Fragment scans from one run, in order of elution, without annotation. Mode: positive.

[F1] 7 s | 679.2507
[337.104, 50%]
[338.108, 11%]
[365.136, 100%]
[366.140, 24%]
[367.143, 2%]
[391.087, 2%]

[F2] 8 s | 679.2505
[243.099, 1%]
[337.105, 53%]
[338.109, 11%]
[339.107, 2%]
[365.137, 100%]
[366.140, 23%]
[367.140, 3%]
[391.090, 1%]

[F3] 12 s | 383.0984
[105.034, 35%]
[106.035, 2%]
[149.060, 100%]
[150.063, 11%]
[163.027, 1%]
[181.035, 5%]
[199.046, 14%]
[200.046, 2%]
[201.044, 2%]
[207.052, 6%]
[225.062, 14%]
[226.064, 4%]
[227.043, 3%]
[234.963, 2%]
[235.964, 1%]
[250.938, 2%]
[251.076, 3%]
[253.058, 8%]
[269.091, 4%]
[289.998, 2%]
[299.005, 3%]
[331.220, 2%]
[355.103, 15%]
[356.108, 4%]
[357.099, 3%]
[373.964, 1%]
[383.097, 14%]

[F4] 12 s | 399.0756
[105.034, 36%]
[106.036, 4%]
[149.060, 83%]
[150.065, 7%]
[160.990, 13%]
[179.002, 31%]
[180.010, 3%]
[194.949, 3%]
[197.013, 53%]
[198.016, 4%]
[215.023, 100%]
[216.028, 5%]
[216.949, 7%]
[218.984, 7%]
[219.990, 3%]
[232.926, 7%]
[233.035, 7%]
[234.962, 8%]
[250.938, 14%]
[256.932, 3%]
[267.056, 13%]
[268.948, 3%]
[285.066, 27%]
[371.080, 9%]
[389.091, 9%]
[399.077, 30%]

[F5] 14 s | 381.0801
[152.529, 2%]
[203.054, 13%]
[381.081, 100%]

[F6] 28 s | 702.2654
[85.028, 1%]
[91.039, 2%]
[127.039, 3%]
[145.050, 11%]
[163.060, 50%]
[164.064, 3%]
[272.066, 1%]
[281.071, 1%]
[325.113, 16%]
[326.117, 3%]
[343.123, 4%]
[344.127, 1%]
[353.091, 4%]
[360.152, 2%]
[362.098, 22%]
[365.106, 100%]
[366.109, 4%]
[511.164, 1%]

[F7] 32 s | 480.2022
[103.056, 2%]
[120.081, 100%]
[121.084, 8%]
[131.052, 3%]
[149.060, 11%]
[166.087, 84%]
[167.091, 7%]
[263.059, 3%]
[279.041, 3%]
[337.105, 6%]
[359.006, 3%]
[362.101, 4%]
[365.108, 3%]

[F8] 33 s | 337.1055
[105.034, 4%]
[120.079, 13%]
[166.087, 8%]
[337.106, 100%]

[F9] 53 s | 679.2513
[163.077, 2%]
[243.099, 1%]
[337.106, 61%]
[338.108, 13%]
[339.110, 2%]
[365.136, 100%]
[366.140, 24%]
[367.138, 2%]
[622.033, 1%]

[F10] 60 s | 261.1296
[95.050, 5%]
[105.033, 5%]
[107.087, 5%]
[118.049, 10%]
[125.096, 8%]
[127.049, 8%]
[143.106, 5%]
[163.003, 6%]
[171.087, 41%]
[180.092, 15%]
[181.054, 6%]
[199.065, 15%]
[215.024, 5%]
[217.075, 30%]
[235.088, 8%]
[261.131, 100%]

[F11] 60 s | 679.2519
[243.097, 1%]
[337.106, 53%]
[338.074, 1%]
[338.109, 10%]
[339.105, 2%]
[365.137, 100%]
[366.139, 23%]
[367.142, 2%]

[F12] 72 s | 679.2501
[337.105, 49%]
[338.109, 9%]
[339.114, 1%]
[365.136, 100%]
[366.140, 22%]
[367.140, 4%]

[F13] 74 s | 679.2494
[243.097, 1%]
[337.105, 45%]
[338.109, 9%]
[339.112, 1%]
[365.036, 1%]
[365.136, 100%]
[366.139, 21%]
[367.143, 3%]

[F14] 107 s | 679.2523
[337.104, 54%]
[338.106, 10%]
[339.111, 2%]
[365.136, 100%]
[366.138, 20%]
[367.141, 3%]
[483.157, 1%]

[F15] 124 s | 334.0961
[105.033, 27%]
[106.035, 2%]
[137.060, 1%]
[149.060, 100%]
[150.064, 11%]
[151.066, 1%]
[179.000, 1%]
[215.023, 1%]

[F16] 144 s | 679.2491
[243.099, 2%]
[337.105, 55%]
[338.107, 13%]
[365.066, 3%]
[365.136, 100%]
[366.140, 20%]
[367.144, 4%]

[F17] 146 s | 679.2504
[337.104, 51%]
[338.108, 11%]
[365.135, 100%]
[366.139, 23%]
[367.140, 2%]

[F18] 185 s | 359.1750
[99.044, 4%]
[105.033, 69%]
[106.038, 4%]
[120.082, 3%]
[151.041, 3%]
[163.076, 75%]
[164.079, 6%]
[167.071, 3%]
[174.070, 3%]
[181.053, 7%]
[197.049, 3%]
[199.064, 25%]
[200.069, 4%]
[215.025, 4%]
[215.060, 13%]
[217.076, 91%]
[218.079, 6%]
[233.071, 15%]
[235.026, 3%]
[235.086, 100%]
[236.091, 7%]
[237.093, 4%]
[253.097, 6%]

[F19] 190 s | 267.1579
[95.085, 8%]
[99.045, 3%]
[105.034, 5%]
[119.086, 6%]
[123.083, 6%]
[125.060, 4%]
[131.086, 4%]
[133.103, 3%]
[145.099, 4%]
[173.096, 4%]
[197.010, 4%]
[215.025, 8%]
[265.109, 6%]
[265.140, 11%]
[267.158, 100%]

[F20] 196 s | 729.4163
[86.098, 23%]
[132.076, 27%]
[132.102, 20%]
[199.182, 56%]
[215.115, 10%]
[226.082, 23%]
[227.177, 57%]
[228.137, 11%]
[243.110, 100%]
[244.111, 11%]
[249.113, 13%]
[258.110, 14%]
[338.106, 9%]
[341.219, 42%]
[355.126, 19%]
[356.193, 19%]
[358.247, 39%]
[371.193, 33%]
[372.154, 51%]
[373.151, 9%]
[389.203, 25%]
[451.185, 10%]
[468.206, 20%]
[469.200, 14%]
[469.278, 41%]
[470.285, 12%]
[485.237, 16%]
[486.223, 21%]
[503.248, 33%]
[504.253, 9%]
[553.298, 10%]
[581.297, 14%]
[598.321, 37%]
[599.321, 17%]
[712.389, 16%]
[729.417, 65%]

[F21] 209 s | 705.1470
[70.066, 17%]
[86.095, 6%]
[115.088, 8%]
[129.101, 5%]
[157.110, 8%]
[163.076, 4%]
[169.134, 15%]
[171.150, 30%]
[181.051, 4%]
[183.151, 10%]
[197.129, 8%]
[198.128, 11%]
[199.109, 5%]
[199.145, 38%]
[200.147, 8%]
[211.145, 7%]
[226.120, 32%]
[226.157, 8%]
[227.107, 7%]
[229.157, 100%]
[230.160, 15%]
[254.114, 4%]
[312.230, 9%]
[340.191, 4%]
[363.186, 4%]
[365.139, 24%]
[366.143, 5%]
[391.175, 5%]
[393.192, 4%]
[434.229, 5%]
[452.215, 4%]
[637.021, 5%]
[659.380, 12%]
[660.378, 6%]
[687.362, 6%]
[687.854, 6%]

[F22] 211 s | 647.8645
[70.065, 6%]
[86.097, 4%]
[110.071, 3%]
[136.078, 6%]
[149.061, 9%]
[181.052, 3%]
[199.184, 11%]
[200.183, 3%]
[215.140, 43%]
[216.144, 6%]
[227.176, 9%]
[247.086, 3%]
[263.082, 8%]
[266.127, 3%]
[271.088, 4%]
[289.098, 15%]
[305.135, 3%]
[307.110, 5%]
[307.153, 5%]
[337.050, 4%]
[337.107, 100%]
[337.164, 3%]
[338.111, 16%]
[365.136, 3%]
[378.202, 3%]
[379.214, 3%]
[415.165, 3%]
[441.180, 3%]
[457.133, 4%]
[457.211, 11%]
[458.219, 4%]
[459.132, 4%]
[459.190, 11%]
[460.197, 3%]
[464.220, 4%]
[578.269, 3%]

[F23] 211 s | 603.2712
[205.087, 1%]
[227.060, 5%]
[245.071, 22%]
[246.075, 2%]
[263.082, 53%]
[264.085, 6%]
[281.092, 4%]
[415.166, 100%]
[416.169, 20%]
[417.170, 4%]
[433.176, 5%]
[434.179, 1%]

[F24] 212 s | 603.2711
[181.051, 1%]
[227.061, 6%]
[245.071, 23%]
[246.074, 2%]
[263.082, 57%]
[264.085, 6%]
[281.093, 4%]
[415.166, 100%]
[416.170, 21%]
[417.170, 4%]
[433.176, 6%]
[434.180, 1%]

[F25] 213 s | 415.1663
[171.035, 2%]
[189.045, 3%]
[205.088, 2%]
[209.049, 5%]
[217.086, 1%]
[227.061, 26%]
[228.065, 2%]
[245.071, 87%]
[246.076, 6%]
[263.082, 100%]
[264.085, 10%]
[265.083, 1%]
[268.089, 2%]
[281.092, 7%]
[282.095, 2%]
[286.099, 2%]
[415.167, 5%]

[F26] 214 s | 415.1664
[95.090, 3%]
[99.045, 3%]
[105.034, 4%]
[107.049, 4%]
[135.079, 3%]
[145.067, 2%]
[149.061, 3%]
[161.063, 3%]
[167.071, 3%]
[173.060, 15%]
[181.053, 3%]
[189.044, 5%]
[190.064, 4%]
[205.087, 15%]
[209.049, 6%]
[211.173, 3%]
[217.089, 7%]
[227.061, 25%]
[228.060, 3%]
[233.084, 4%]
[235.091, 3%]
[237.112, 3%]
[245.071, 87%]
[246.076, 7%]
[247.092, 3%]
[263.081, 100%]
[264.088, 15%]
[281.092, 5%]
[286.099, 3%]
[412.244, 4%]
[413.217, 3%]
[415.165, 10%]

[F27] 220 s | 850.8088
[86.098, 48%]
[101.072, 44%]
[110.073, 45%]
[136.077, 77%]
[169.135, 86%]
[183.150, 87%]
[197.130, 76%]
[199.182, 69%]
[211.146, 81%]
[227.177, 59%]
[230.116, 76%]
[252.111, 53%]
[280.168, 77%]
[282.182, 61%]
[298.177, 59%]
[316.187, 45%]
[341.218, 46%]
[365.210, 35%]
[413.738, 36%]
[426.236, 51%]
[448.232, 66%]
[456.279, 42%]
[464.228, 36%]
[470.276, 35%]
[522.800, 100%]
[523.299, 57%]
[540.801, 50%]
[567.292, 55%]
[589.324, 58%]
[589.827, 43%]
[729.408, 78%]
[744.407, 42%]
[763.413, 96%]
[764.420, 40%]
[804.438, 42%]
[834.444, 54%]

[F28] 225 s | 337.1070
[105.034, 55%]
[120.083, 10%]
[135.080, 8%]
[145.102, 6%]
[149.063, 10%]
[150.061, 8%]
[153.089, 6%]
[160.995, 11%]
[163.027, 7%]
[167.064, 6%]
[179.004, 16%]
[181.038, 7%]
[197.014, 27%]
[215.023, 36%]
[225.065, 5%]
[230.070, 22%]
[247.085, 7%]
[267.055, 9%]
[285.066, 39%]
[318.211, 5%]
[335.144, 5%]
[335.186, 21%]
[337.107, 100%]

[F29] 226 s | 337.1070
[105.034, 20%]
[120.082, 5%]
[123.043, 5%]
[123.082, 6%]
[149.062, 14%]
[151.073, 8%]
[160.994, 5%]
[163.029, 5%]
[167.073, 5%]
[179.003, 9%]
[195.070, 12%]
[197.014, 14%]
[202.106, 5%]
[215.024, 25%]
[230.070, 6%]
[267.058, 5%]
[271.063, 6%]
[273.079, 5%]
[285.065, 8%]
[317.071, 5%]
[319.187, 5%]
[321.219, 6%]
[335.148, 8%]
[335.185, 26%]
[337.107, 100%]

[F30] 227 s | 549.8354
[70.067, 5%]
[86.098, 2%]
[129.102, 4%]
[169.135, 8%]
[197.130, 8%]
[197.167, 1%]
[198.131, 1%]
[233.080, 15%]
[234.083, 2%]
[242.188, 3%]
[263.141, 21%]
[264.145, 4%]
[268.128, 1%]
[286.141, 1%]
[305.139, 2%]
[310.216, 3%]
[337.107, 100%]
[337.162, 1%]
[338.111, 22%]
[339.111, 3%]
[438.313, 1%]
[525.343, 2%]

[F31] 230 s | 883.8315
[86.097, 39%]
[136.077, 56%]
[169.135, 69%]
[183.151, 65%]
[197.130, 58%]
[199.182, 67%]
[205.120, 87%]
[211.146, 55%]
[227.177, 61%]
[230.115, 63%]
[252.111, 37%]
[280.167, 89%]
[282.183, 53%]
[298.178, 52%]
[341.221, 47%]
[365.209, 51%]
[415.257, 34%]
[426.237, 56%]
[445.270, 41%]
[448.233, 60%]
[540.800, 56%]
[541.303, 35%]
[572.333, 100%]
[572.836, 68%]
[589.325, 68%]
[589.828, 49%]
[638.860, 37%]
[729.408, 76%]
[730.410, 33%]
[744.411, 38%]
[744.911, 34%]
[753.415, 52%]
[753.917, 47%]
[804.440, 49%]
[862.484, 84%]
[863.485, 44%]

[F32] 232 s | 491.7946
[89.061, 75%]
[120.082, 47%]
[124.080, 13%]
[129.102, 33%]
[133.086, 100%]
[144.079, 10%]
[165.094, 10%]
[166.091, 13%]
[177.114, 42%]
[207.055, 11%]
[217.099, 14%]
[221.138, 18%]
[226.158, 30%]
[227.141, 15%]
[228.144, 11%]
[233.078, 9%]
[235.132, 9%]
[237.092, 9%]
[240.116, 17%]
[251.085, 10%]
[251.131, 9%]
[255.135, 23%]
[260.200, 10%]
[263.130, 9%]
[277.098, 10%]
[279.120, 9%]
[283.029, 9%]
[285.063, 9%]
[301.105, 9%]
[303.143, 25%]
[304.146, 9%]
[357.251, 20%]
[385.048, 9%]
[469.252, 22%]
[489.275, 41%]
[490.279, 18%]

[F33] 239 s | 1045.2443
[132.078, 27%]
[136.078, 23%]
[169.135, 33%]
[197.130, 36%]
[205.120, 36%]
[211.146, 21%]
[226.084, 27%]
[230.116, 29%]
[243.111, 88%]
[280.167, 37%]
[298.177, 44%]
[372.153, 100%]
[415.259, 24%]
[426.239, 52%]
[448.235, 30%]
[485.239, 77%]
[572.334, 57%]
[572.838, 34%]
[598.326, 49%]
[644.843, 35%]
[645.345, 30%]
[687.389, 22%]
[701.384, 29%]
[701.884, 27%]
[711.408, 21%]
[729.408, 29%]
[782.919, 43%]
[783.420, 36%]
[784.948, 43%]
[785.452, 52%]
[785.953, 21%]
[862.484, 51%]
[863.489, 30%]
[995.533, 26%]
[996.035, 27%]
[1045.248, 20%]

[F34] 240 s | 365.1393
[105.033, 20%]
[127.074, 8%]
[135.085, 10%]
[143.092, 11%]
[145.103, 9%]
[149.097, 11%]
[153.090, 9%]
[161.102, 8%]
[183.102, 8%]
[193.126, 9%]
[197.014, 13%]
[251.130, 9%]
[281.065, 7%]
[285.068, 7%]
[317.092, 9%]
[349.200, 20%]
[363.180, 26%]
[363.217, 25%]
[365.140, 100%]

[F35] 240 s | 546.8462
[80.055, 1%]
[86.098, 1%]
[89.061, 6%]
[129.104, 1%]
[133.086, 5%]
[149.062, 2%]
[155.100, 1%]
[177.117, 3%]
[181.050, 1%]
[233.081, 14%]
[234.087, 1%]
[237.113, 2%]
[249.148, 1%]
[267.162, 1%]
[335.180, 2%]
[337.108, 100%]
[338.111, 17%]
[339.119, 3%]
[363.181, 1%]
[365.140, 3%]
[545.201, 1%]

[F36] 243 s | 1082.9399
[86.097, 38%]
[169.136, 48%]
[197.131, 54%]
[205.121, 41%]
[211.147, 36%]
[228.137, 47%]
[230.116, 40%]
[280.168, 52%]
[298.179, 54%]
[356.196, 57%]
[415.259, 44%]
[426.238, 87%]
[448.234, 46%]
[485.239, 100%]
[572.334, 76%]
[572.836, 56%]
[598.325, 79%]
[701.385, 50%]
[701.884, 38%]
[711.410, 60%]
[729.409, 45%]
[757.928, 47%]
[758.429, 42%]
[784.951, 99%]
[785.451, 95%]
[785.953, 48%]
[839.459, 78%]
[839.962, 72%]
[840.463, 38%]
[862.485, 89%]
[863.489, 48%]
[938.534, 35%]
[1043.570, 37%]
[1052.080, 38%]
[1052.579, 44%]
[1082.939, 89%]

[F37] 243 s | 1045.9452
[169.134, 10%]
[200.105, 15%]
[201.089, 10%]
[211.147, 9%]
[218.115, 29%]
[226.120, 34%]
[243.148, 13%]
[272.178, 14%]
[300.174, 27%]
[325.189, 21%]
[354.181, 49%]
[355.181, 9%]
[369.194, 26%]
[387.205, 29%]
[414.236, 100%]
[415.242, 20%]
[453.247, 22%]
[468.262, 36%]
[486.274, 14%]
[552.318, 25%]
[553.320, 10%]
[613.344, 17%]
[613.844, 17%]
[663.391, 9%]
[856.506, 13%]
[857.006, 15%]
[873.569, 12%]
[888.996, 12%]
[889.504, 14%]
[890.004, 10%]
[906.035, 19%]
[906.541, 20%]
[955.577, 18%]
[956.077, 17%]
[956.580, 11%]
[965.569, 9%]

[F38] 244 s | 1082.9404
[86.097, 47%]
[110.072, 46%]
[136.077, 37%]
[169.136, 73%]
[183.151, 42%]
[197.131, 56%]
[205.120, 46%]
[211.147, 37%]
[228.137, 58%]
[230.114, 61%]
[280.169, 64%]
[298.176, 43%]
[356.199, 57%]
[372.157, 47%]
[415.259, 56%]
[426.240, 75%]
[468.213, 42%]
[485.238, 100%]
[572.336, 79%]
[572.836, 70%]
[598.326, 79%]
[701.383, 38%]
[711.412, 78%]
[729.402, 42%]
[757.926, 45%]
[784.951, 91%]
[785.455, 90%]
[785.951, 37%]
[824.493, 40%]
[839.461, 63%]
[839.964, 77%]
[862.485, 95%]
[863.490, 43%]
[933.516, 39%]
[1052.578, 44%]
[1082.939, 42%]

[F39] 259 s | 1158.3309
[86.097, 24%]
[199.183, 52%]
[227.178, 100%]
[298.179, 17%]
[340.263, 24%]
[415.258, 24%]
[426.238, 31%]
[454.309, 18%]
[485.241, 16%]
[572.334, 27%]
[572.835, 16%]
[582.365, 17%]
[598.323, 16%]
[694.385, 16%]
[711.409, 34%]
[784.950, 54%]
[785.452, 42%]
[785.955, 22%]
[814.469, 17%]
[814.972, 17%]
[824.494, 23%]
[862.486, 48%]
[863.491, 21%]
[866.480, 17%]
[866.988, 18%]
[871.014, 21%]
[871.514, 25%]
[933.518, 16%]
[937.577, 19%]
[952.544, 30%]
[953.046, 35%]
[953.552, 18%]
[1143.658, 72%]
[1144.666, 45%]
[1145.664, 17%]
[1158.332, 66%]

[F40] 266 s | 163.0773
[77.039, 22%]
[95.050, 32%]
[105.035, 100%]
[106.042, 8%]
[163.077, 2%]

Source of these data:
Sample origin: Homo sapiens
Mass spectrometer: maXis
Study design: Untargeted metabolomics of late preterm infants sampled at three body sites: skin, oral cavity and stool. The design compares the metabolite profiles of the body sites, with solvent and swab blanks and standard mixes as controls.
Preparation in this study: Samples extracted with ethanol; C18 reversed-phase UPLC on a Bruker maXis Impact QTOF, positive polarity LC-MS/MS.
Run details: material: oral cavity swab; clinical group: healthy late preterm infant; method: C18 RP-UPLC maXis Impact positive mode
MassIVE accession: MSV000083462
